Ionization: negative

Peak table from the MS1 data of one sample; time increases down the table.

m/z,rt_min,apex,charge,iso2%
104.927,2.27,5.1e0,-,-
360.021,2.27,3.0e0,-,-
777.240,2.29,1.1e1,-,-
325.107,2.30,3.6e1,-,-
1014.805,2.30,3.0e0,-,-
352.845,2.31,5.1e0,-,-
470.022,2.31,2.0e0,-,-
111.008,2.32,3.0e0,-,-
147.061,2.33,1.3e1,-,-
105.936,2.33,4.1e0,-,-
217.868,2.33,4.1e0,-,-
1086.338,2.33,6.1e0,-,-
1239.880,2.34,1.3e1,-,-
611.144,2.38,2.9e1,-,-
1174.867,2.38,4.1e0,-,-
102.945,2.38,1.2e1,-,-
162.896,2.40,8.1e0,-,-
436.035,2.41,1.8e1,-,-
162.893,2.45,7.1e0,-,-
161.046,2.46,2.8e1,-,-
146.938,2.46,9.1e0,-,-
118.993,2.48,6.7e0,-,-
159.899,2.48,4.1e0,-,-
102.948,2.50,1.5e1,-,-
134.989,2.50,1.2e1,-,-
101.938,2.52,6.0e0,-,-
183.018,2.53,1.5e1,-,-
611.154,2.54,2.3e1,-,-
183.014,2.54,1.7e1,-,-
103.922,2.54,1.2e1,-,-
115.921,2.54,6.1e0,-,-
206.979,2.55,9.1e0,-,-
218.866,2.55,6.8e0,-,-
103.057,2.56,2.0e1,-,-
482.014,2.57,5.1e0,-,-
190.918,2.59,5.1e0,-,-
134.869,2.59,4.1e0,-,-
385.130,2.60,9.1e0,-,-
467.029,2.60,6.1e0,-,-
152.903,2.61,1.2e1,-,-
